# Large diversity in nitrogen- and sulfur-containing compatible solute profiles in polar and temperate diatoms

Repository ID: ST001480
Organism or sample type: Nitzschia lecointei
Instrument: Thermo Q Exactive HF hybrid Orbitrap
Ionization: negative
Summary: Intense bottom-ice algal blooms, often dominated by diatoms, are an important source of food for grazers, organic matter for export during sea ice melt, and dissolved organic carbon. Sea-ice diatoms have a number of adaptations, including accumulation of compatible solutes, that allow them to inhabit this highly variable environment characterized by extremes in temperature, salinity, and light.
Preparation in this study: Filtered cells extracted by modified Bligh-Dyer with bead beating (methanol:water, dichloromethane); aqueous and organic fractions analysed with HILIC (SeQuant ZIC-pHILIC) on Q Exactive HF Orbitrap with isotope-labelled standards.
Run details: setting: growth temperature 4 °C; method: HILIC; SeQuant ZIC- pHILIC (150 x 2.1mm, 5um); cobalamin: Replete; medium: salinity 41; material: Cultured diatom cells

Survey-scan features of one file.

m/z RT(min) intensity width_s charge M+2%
156.001 8.16 1.2e6 83 - -
155.001 8.18 1.4e8 104 1 5
136.990 8.21 8.8e5 71 - -
92.927 8.27 1.0e6 22 - -
98.966 8.29 1.4e6 12 - -
79.956 8.35 8.7e5 7 - -
79.956 8.46 8.9e5 5 - -
79.956 8.54 8.4e5 4 - -
61.987 8.58 2.0e6 8 - -
79.956 8.74 1.1e6 11 - -
79.956 8.80 1.2e6 9 - -
61.987 8.81 1.8e6 6 - -
61.987 8.89 2.0e6 12 - -
79.956 8.94 1.2e6 5 - -
61.987 9.06 1.9e6 7 - -
79.956 9.17 7.8e5 10 - -
128.891 9.38 2.6e6 31 1 106
92.927 9.38 1.2e6 63 - -
94.924 9.39 8.3e5 13 - -
132.885 9.42 1.1e6 35 1 -
70.945 9.44 1.7e6 45 - -
94.924 9.44 8.4e5 15 - -
72.942 9.45 1.6e6 41 - -
154.017 9.47 1.1e8 19 1 1
79.956 9.48 9.8e5 11 - -
167.012 9.51 4.5e7 23 1 4
114.055 9.51 2.8e6 19 1 -
61.987 9.51 2.3e6 27 - -
96.969 9.54 5.8e6 96 1 -
180.066 9.59 8.9e5 20 1 -
208.934 9.60 9.5e5 15 - -
98.966 9.65 2.4e6 85 - -
61.987 9.65 2.0e6 4 - -
157.036 9.65 1.6e6 9 - -
309.044 9.66 1.9e6 14 1 8
322.039 9.66 1.9e6 16 1 9
129.018 9.68 4.1e6 19 1 -
191.019 9.68 1.9e6 19 1 -
165.040 9.68 7.7e5 16 - -
135.029 9.71 4.0e7 16 1 1
75.008 9.71 9.4e5 14 - -
60.983 9.74 8.8e5 4 - -
107.035 9.82 2.0e6 4 - -
60.983 9.82 1.1e6 17 - -
132.056 9.82 1.0e6 8 - -
61.000 9.83 9.6e5 18 - -
61.987 9.89 3.2e6 19 - -
60.983 9.89 1.0e6 5 - -
245.043 9.95 2.7e7 15 1 2
61.001 9.97 1.1e6 42 - -
60.983 10.00 1.1e6 8 - -
60.967 10.00 8.3e5 9 - -
115.003 10.01 2.3e6 12 1 -
83.024 10.04 1.3e6 6 - -
60.983 10.10 9.7e5 9 - -
124.006 10.12 1.0e6 19 - -
128.032 10.16 1.3e6 16 - -
320.173 10.20 5.3e6 14 1 -
195.051 10.22 5.2e6 15 1 -
71.013 10.23 3.2e6 11 1 -
165.040 10.23 2.2e6 14 1 -
60.983 10.25 9.5e5 11 - -
286.189 10.26 1.0e7 18 1 -
118.050 10.26 3.2e6 11 - -
60.983 10.28 1.1e6 12 - -
61.000 10.35 1.2e6 58 - -
60.967 10.35 1.1e6 7 - -
325.114 10.39 7.6e5 9 1 -
253.093 10.45 1.5e7 13 1 2
145.051 10.47 1.1e6 4 - -
92.024 10.47 8.0e5 4 - -
60.983 10.50 1.1e6 12 - -
61.002 10.50 8.8e5 8 - -
241.012 10.51 1.3e6 12 - -
289.070 10.53 1.4e6 13 1 27
165.019 10.54 8.6e6 14 1 -
121.028 10.54 3.4e6 12 1 -
175.061 10.59 3.9e6 11 1 -
234.135 10.59 3.1e6 12 1 -
106.040 10.60 6.8e6 5 - -
154.061 10.63 2.6e6 12 1 9
155.058 10.66 3.2e6 13 1 -
61.001 10.67 1.0e6 6 - -
94.979 10.69 1.6e7 40 - -
76.969 10.69 2.6e6 28 - -
95.979 10.69 8.6e5 28 - -
172.957 10.70 2.6e6 15 - -
154.947 10.70 1.2e6 17 - -
106.040 10.79 1.2e7 4 1 -
107.035 10.79 3.5e6 4 - -
61.987 10.79 3.3e6 26 - -
83.024 10.79 2.6e6 4 - -
109.040 10.79 2.3e6 3 - -
132.056 10.79 1.9e6 4 - -
91.029 10.79 1.7e6 4 - -
145.051 10.79 1.5e6 4 - -
65.013 10.79 1.3e6 4 - -
92.024 10.79 1.0e6 4 - -
121.051 10.79 9.5e5 4 - -
130.040 10.79 8.9e5 4 - -
131.035 10.79 8.2e5 3 - -
113.035 10.79 8.1e5 14 - -
105.045 10.79 8.1e5 4 - -
120.056 10.79 8.0e5 4 - -
68.013 10.79 7.9e5 4 - -
136.051 10.79 7.7e5 4 - -
148.051 10.79 7.6e5 4 - -
131.045 10.81 5.1e6 15 1 12
60.983 10.87 1.0e6 28 - -
127.050 10.90 1.4e6 5 - -
60.980 10.93 1.9e6 6 - -
61.003 10.93 9.7e5 6 - -
61.004 10.93 9.7e5 4 - -
188.056 10.95 5.4e6 12 1 -
127.050 10.96 1.6e6 12 1 -
241.012 10.96 1.1e6 11 1 -
145.061 10.98 1.8e7 15 1 -
128.034 10.98 1.3e6 15 - -
60.967 11.00 1.1e6 4 - -
61.017 11.00 9.1e5 8 - -
155.001 11.06 6.3e6 4 - -
60.983 11.06 1.1e6 10 - -
96.969 11.06 7.9e5 4 - -
61.987 11.10 3.1e6 4 - -
272.173 11.10 3.0e6 14 - -
212.075 11.20 4.6e7 710 - -
61.987 11.20 3.3e6 16 - -
106.040 11.23 8.4e6 6 - -
107.035 11.23 2.5e6 6 - -
145.051 11.23 1.0e6 5 - -
118.040 11.23 8.5e5 4 - -
171.067 11.23 7.7e5 5 - -
105.045 11.23 7.6e5 7 - -
121.051 11.26 8.1e5 7 - -
132.056 11.28 1.7e6 6 - -
120.056 11.28 8.6e5 6 - -
130.040 11.28 8.5e5 8 - -
213.078 11.31 4.8e6 710 - -
351.041 11.32 1.4e6 20 1 -
61.001 11.32 8.1e5 6 - -
317.055 11.34 1.8e7 12 - -
319.051 11.34 8.9e5 11 - -
174.040 11.37 1.1e6 10 - -
318.059 11.39 2.0e6 11 1 -
60.983 11.39 1.2e6 7 - -
146.045 11.43 3.5e7 15 1 -
128.034 11.43 5.3e6 16 1 -
102.055 11.43 4.4e6 15 1 -
131.034 11.43 8.5e5 15 - -
214.071 11.46 1.9e6 710 - -
60.967 11.47 1.1e6 4 - -
403.149 11.47 8.0e5 10 - -
61.001 11.49 1.2e6 48 - -
164.011 11.49 9.0e5 14 - -
329.031 11.50 1.5e6 14 1 -
155.001 11.52 1.0e7 6 - -
107.035 11.52 2.3e6 9 - -
132.056 11.52 1.5e6 9 - -
242.080 11.52 1.3e6 4 - -
292.073 11.52 1.3e6 6 - -
167.012 11.52 1.1e6 4 - -
145.051 11.52 1.0e6 9 - -
256.096 11.54 3.2e6 13 1 -
171.006 11.55 1.2e7 12 1 -
318.096 11.55 8.1e6 13 1 -
106.040 11.55 7.6e6 9 - -
197.022 11.55 3.1e6 13 1 -
91.029 11.55 1.1e6 9 - -
78.958 11.55 9.9e5 11 - -
214.048 11.59 2.6e6 11 1 -
121.043 11.64 1.1e6 4 - -
132.029 11.65 7.7e6 13 1 6
88.039 11.67 9.5e5 13 - -
61.000 11.70 1.1e6 13 - -
145.013 11.77 2.2e7 12 1 1
147.029 11.77 1.4e6 15 - -
101.023 11.79 7.3e6 12 - -
117.018 11.79 5.1e6 11 1 -
171.015 11.79 1.2e6 12 - -
167.997 11.79 1.1e6 12 - -
121.043 11.80 8.3e6 11 1 -
341.109 11.80 1.0e6 13 - -
155.001 11.85 2.5e6 9 - -
80.964 11.88 7.9e5 40 - -
60.967 11.90 9.9e5 9 - -
61.001 11.91 1.1e6 11 - -
61.987 11.93 3.1e6 40 - -
60.983 11.93 1.1e6 10 - -
60.983 12.05 1.0e6 13 - -
107.035 12.07 2.2e6 5 - -
132.056 12.07 1.6e6 5 - -
106.040 12.09 6.3e6 9 - -
109.040 12.09 1.5e6 13 - -
91.029 12.09 9.9e5 9 - -
145.051 12.09 9.0e5 4 - -
165.019 12.12 3.0e6 12 1 -
61.987 12.17 3.1e6 10 - -
193.071 12.18 5.4e6 12 1 -
61.001 12.18 1.2e6 28 - -
60.983 12.20 1.2e6 17 - -
